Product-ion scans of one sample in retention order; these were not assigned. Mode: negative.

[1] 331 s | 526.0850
mz[88.041] = 13
mz[108.011] = 7
mz[116.067] = 7
mz[116.977] = 44
mz[141.017] = 100
mz[170.045] = 79
mz[190.022] = 20
mz[198.032] = 13
mz[198.074] = 78
mz[199.066] = 13
mz[212.061] = 13
mz[223.019] = 7
mz[272.018] = 13
mz[281.074] = 13
mz[358.947] = 7
mz[362.952] = 7

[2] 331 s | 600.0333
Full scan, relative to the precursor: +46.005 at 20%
mz[59.014] = 3
mz[116.073] = 6
mz[141.017] = 100
mz[142.018] = 3
mz[170.039] = 6
mz[170.048] = 6
mz[174.013] = 3
mz[190.014] = 38
mz[198.074] = 9
mz[199.064] = 6
mz[223.015] = 12
mz[271.177] = 3
mz[272.013] = 9
mz[273.029] = 3
mz[305.020] = 15
mz[306.032] = 3
mz[352.956] = 3
mz[354.015] = 12

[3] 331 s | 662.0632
mz[141.015] = 47
mz[170.043] = 100
mz[223.017] = 17
mz[252.046] = 26
mz[305.022] = 38
mz[334.048] = 68
mz[387.018] = 6
mz[416.051] = 26

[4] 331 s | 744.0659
mz[141.013] = 30
mz[170.045] = 59
mz[223.019] = 26
mz[252.044] = 44
mz[305.022] = 68
mz[334.051] = 100
mz[335.046] = 4
mz[387.021] = 33
mz[416.046] = 82
mz[417.052] = 4
mz[469.025] = 9
mz[498.047] = 30
mz[580.052] = 4

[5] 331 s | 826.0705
mz[141.012] = 10
mz[170.041] = 22
mz[223.021] = 10
mz[252.046] = 31
mz[305.020] = 49
mz[306.017] = 4
mz[334.043] = 95
mz[335.048] = 4
mz[386.952] = 4
mz[387.024] = 56
mz[416.057] = 100
mz[469.025] = 29
mz[470.032] = 6
mz[498.053] = 97
mz[499.054] = 10
mz[551.023] = 8
mz[580.059] = 34
mz[662.064] = 10

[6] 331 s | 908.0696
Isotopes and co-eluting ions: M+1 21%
mz[141.020] = 16
mz[170.043] = 12
mz[252.042] = 12
mz[305.020] = 30
mz[334.046] = 33
mz[387.029] = 52
mz[416.054] = 75
mz[469.025] = 41
mz[498.050] = 100
mz[551.030] = 46
mz[580.049] = 90
mz[633.042] = 12
mz[662.068] = 44
mz[662.096] = 30
mz[744.082] = 16
mz[826.431] = 12
mz[826.912] = 12
mz[848.417] = 12

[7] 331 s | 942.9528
mz[141.018] = 100
mz[170.045] = 100
mz[223.013] = 50
mz[305.020] = 50
mz[387.018] = 75
mz[416.043] = 75
mz[469.025] = 50
mz[498.060] = 75
mz[551.030] = 50
mz[580.066] = 75
mz[614.976] = 50
mz[662.049] = 50
mz[696.953] = 50
mz[696.990] = 100
mz[762.943] = 75
mz[778.939] = 75
mz[779.006] = 50
mz[779.037] = 50

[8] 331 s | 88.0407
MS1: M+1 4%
mz[45.000] = 100

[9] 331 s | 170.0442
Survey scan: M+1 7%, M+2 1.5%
mz[59.015] = 12
mz[88.040] = 100

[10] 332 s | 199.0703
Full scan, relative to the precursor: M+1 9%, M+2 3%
mz[88.040] = 100

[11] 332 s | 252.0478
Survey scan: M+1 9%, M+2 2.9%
mz[59.013] = 15
mz[88.040] = 100

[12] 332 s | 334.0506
mz[59.014] = 12
mz[88.040] = 100
mz[141.017] = 6
mz[170.043] = 19

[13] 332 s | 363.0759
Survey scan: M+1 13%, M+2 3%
mz[88.041] = 100
mz[170.043] = 15
mz[199.070] = 10

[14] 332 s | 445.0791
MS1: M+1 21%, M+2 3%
mz[59.014] = 3
mz[88.040] = 51
mz[116.971] = 9
mz[141.015] = 13
mz[170.043] = 100
mz[199.070] = 43

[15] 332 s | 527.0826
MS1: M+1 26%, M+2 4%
mz[88.040] = 27
mz[141.018] = 15
mz[170.043] = 100
mz[199.070] = 64
mz[252.046] = 8
mz[281.077] = 5

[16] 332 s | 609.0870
mz[88.043] = 11
mz[141.018] = 23
mz[170.045] = 100
mz[199.072] = 40
mz[223.021] = 4
mz[252.044] = 21
mz[281.070] = 14
mz[305.027] = 3
mz[334.043] = 10
mz[363.077] = 15

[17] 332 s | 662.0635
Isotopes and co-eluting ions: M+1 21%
mz[88.040] = 5
mz[141.015] = 55
mz[170.043] = 100
mz[199.066] = 15
mz[223.019] = 31
mz[252.048] = 34
mz[281.072] = 5
mz[305.022] = 35
mz[334.053] = 64
mz[335.048] = 4
mz[358.011] = 4
mz[363.075] = 5
mz[387.021] = 8
mz[387.040] = 4
mz[416.049] = 28
mz[469.046] = 3
mz[498.053] = 3
mz[498.072] = 3

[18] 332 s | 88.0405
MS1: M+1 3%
mz[44.997] = 100
mz[71.015] = 100

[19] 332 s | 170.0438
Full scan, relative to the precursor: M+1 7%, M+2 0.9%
mz[59.014] = 9
mz[88.040] = 100

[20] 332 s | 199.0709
mz[88.040] = 100

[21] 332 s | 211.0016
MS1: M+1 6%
mz[78.958] = 100
mz[88.039] = 32
mz[96.968] = 15
mz[138.978] = 13
mz[211.000] = 7

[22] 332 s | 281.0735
mz[88.040] = 100

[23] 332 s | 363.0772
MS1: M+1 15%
mz[59.015] = 3
mz[88.040] = 100
mz[170.045] = 13
mz[199.070] = 14

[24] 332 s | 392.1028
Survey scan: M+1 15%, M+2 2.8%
mz[88.040] = 100
mz[170.041] = 10
mz[199.070] = 40

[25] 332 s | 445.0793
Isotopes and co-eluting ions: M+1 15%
mz[59.016] = 5
mz[88.039] = 86
mz[141.017] = 16
mz[170.043] = 100
mz[199.072] = 89

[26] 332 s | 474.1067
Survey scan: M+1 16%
mz[88.039] = 36
mz[170.043] = 49
mz[199.070] = 100

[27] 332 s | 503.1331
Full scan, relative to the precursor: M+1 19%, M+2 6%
mz[88.041] = 20
mz[170.043] = 15
mz[199.068] = 100

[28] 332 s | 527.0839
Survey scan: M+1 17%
mz[88.039] = 18
mz[141.018] = 10
mz[170.043] = 75
mz[199.070] = 100
mz[252.037] = 4

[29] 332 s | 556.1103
mz[88.041] = 17
mz[141.018] = 6
mz[170.043] = 70
mz[199.068] = 100
mz[252.039] = 6
mz[281.074] = 10
mz[392.102] = 3

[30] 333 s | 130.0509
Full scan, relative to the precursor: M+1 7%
mz[41.015] = 25
mz[45.001] = 25
mz[55.022] = 50
mz[57.036] = 50
mz[66.033] = 50
mz[71.014] = 25
mz[73.027] = 25
mz[73.035] = 75
mz[82.031] = 100
mz[84.048] = 75
mz[86.032] = 50
mz[88.039] = 25
mz[112.045] = 25
mz[128.033] = 50
mz[128.044] = 25

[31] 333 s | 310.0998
mz[88.039] = 100
mz[199.074] = 5

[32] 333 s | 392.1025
mz[88.039] = 100
mz[170.043] = 8
mz[199.070] = 42

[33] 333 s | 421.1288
mz[88.040] = 100
mz[199.070] = 91

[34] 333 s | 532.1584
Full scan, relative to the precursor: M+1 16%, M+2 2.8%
mz[88.039] = 11
mz[199.070] = 100

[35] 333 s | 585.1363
mz[88.039] = 9
mz[170.039] = 16
mz[199.070] = 100
mz[281.077] = 4
mz[310.094] = 6
mz[392.102] = 3

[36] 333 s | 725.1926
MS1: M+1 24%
mz[170.039] = 6
mz[199.070] = 100
mz[281.072] = 7
mz[310.099] = 30
mz[392.099] = 16
mz[421.128] = 31
mz[503.127] = 9
mz[532.152] = 9

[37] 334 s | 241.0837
mz[78.958] = 7
mz[88.040] = 100
mz[128.035] = 11
mz[130.049] = 46

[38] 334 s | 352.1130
mz[78.959] = 4
mz[88.040] = 100
mz[112.051] = 6
mz[128.035] = 5
mz[130.052] = 76
mz[199.070] = 21
mz[211.000] = 16
mz[241.013] = 11
mz[241.081] = 20

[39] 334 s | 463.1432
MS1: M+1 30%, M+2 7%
mz[88.040] = 75
mz[130.055] = 38
mz[199.068] = 100
mz[211.002] = 14
mz[223.078] = 3
mz[241.013] = 6
mz[241.081] = 70
mz[322.026] = 9

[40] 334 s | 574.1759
mz[88.041] = 18
mz[130.064] = 10
mz[199.070] = 100
mz[200.074] = 4
mz[241.083] = 74
mz[310.096] = 6
mz[352.099] = 4

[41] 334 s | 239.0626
mz[59.017] = 16
mz[88.041] = 100
mz[128.033] = 6

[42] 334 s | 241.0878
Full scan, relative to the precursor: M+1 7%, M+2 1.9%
mz[88.040] = 100
mz[128.035] = 3
mz[130.052] = 10

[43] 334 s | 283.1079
mz[88.040] = 100
mz[112.051] = 3
mz[128.033] = 3
mz[130.052] = 8

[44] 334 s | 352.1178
mz[88.040] = 100
mz[112.051] = 5
mz[130.060] = 36
mz[199.070] = 13
mz[241.079] = 6

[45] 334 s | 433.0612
mz[71.015] = 10
mz[85.031] = 6
mz[88.041] = 10
mz[89.026] = 7
mz[113.023] = 100
mz[161.044] = 19
mz[199.070] = 3
mz[210.996] = 48
mz[322.029] = 15

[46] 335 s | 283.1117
mz[88.040] = 100
mz[112.051] = 4
mz[130.062] = 5

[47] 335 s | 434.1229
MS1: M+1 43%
mz[88.039] = 100
mz[112.053] = 5
mz[130.062] = 40
mz[152.047] = 4
mz[170.043] = 16
mz[199.066] = 29
mz[211.000] = 4
mz[223.082] = 4
mz[241.092] = 18
mz[283.102] = 4

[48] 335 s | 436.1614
mz[88.039] = 93
mz[112.050] = 9
mz[130.060] = 100
mz[152.042] = 13
mz[199.064] = 24
mz[223.080] = 5
mz[241.092] = 94
mz[247.094] = 3
mz[263.077] = 8
mz[265.103] = 13
mz[283.111] = 64

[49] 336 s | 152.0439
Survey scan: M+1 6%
mz[41.016] = 100
mz[71.013] = 14
mz[87.766] = 14
mz[88.038] = 42

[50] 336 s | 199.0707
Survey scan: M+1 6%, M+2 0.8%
mz[88.040] = 100

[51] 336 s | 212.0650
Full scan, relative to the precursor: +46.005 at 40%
mz[88.039] = 100

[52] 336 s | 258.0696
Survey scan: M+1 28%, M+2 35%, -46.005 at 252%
mz[44.999] = 4
mz[59.014] = 4
mz[72.995] = 4
mz[75.007] = 8
mz[88.038] = 35
mz[105.018] = 100

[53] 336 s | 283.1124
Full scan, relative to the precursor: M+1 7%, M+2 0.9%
mz[88.040] = 100
mz[112.051] = 3
mz[130.062] = 5

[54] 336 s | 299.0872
mz[88.039] = 100
mz[130.060] = 7
mz[135.030] = 8

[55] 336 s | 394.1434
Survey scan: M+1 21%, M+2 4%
mz[88.040] = 100
mz[112.051] = 7
mz[130.060] = 79
mz[152.047] = 5
mz[199.070] = 17
mz[223.086] = 7
mz[241.014] = 4
mz[241.086] = 21
mz[265.101] = 4
mz[283.114] = 7

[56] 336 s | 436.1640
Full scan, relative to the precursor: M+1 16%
mz[88.040] = 91
mz[112.050] = 8
mz[130.060] = 100
mz[152.044] = 16
mz[199.072] = 9
mz[223.080] = 10
mz[241.092] = 69
mz[263.077] = 4
mz[265.105] = 9
mz[283.114] = 81

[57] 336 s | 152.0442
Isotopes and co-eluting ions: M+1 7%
mz[41.012] = 100
mz[45.992] = 13
mz[86.019] = 13

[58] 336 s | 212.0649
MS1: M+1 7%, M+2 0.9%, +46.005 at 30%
mz[88.040] = 100

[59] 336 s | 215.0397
mz[61.988] = 100
mz[88.037] = 83

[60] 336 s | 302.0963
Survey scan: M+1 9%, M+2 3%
mz[59.013] = 100
mz[61.986] = 6
mz[71.011] = 6
mz[73.026] = 6
mz[83.016] = 11
mz[87.042] = 4
mz[88.043] = 62
mz[89.022] = 12
mz[101.023] = 48
mz[113.023] = 23
mz[130.063] = 9
mz[131.035] = 9
mz[149.047] = 91
mz[152.047] = 9
mz[170.043] = 4

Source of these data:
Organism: Homo sapiens
MS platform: ABI Sciex 6600 TripleTOF
Run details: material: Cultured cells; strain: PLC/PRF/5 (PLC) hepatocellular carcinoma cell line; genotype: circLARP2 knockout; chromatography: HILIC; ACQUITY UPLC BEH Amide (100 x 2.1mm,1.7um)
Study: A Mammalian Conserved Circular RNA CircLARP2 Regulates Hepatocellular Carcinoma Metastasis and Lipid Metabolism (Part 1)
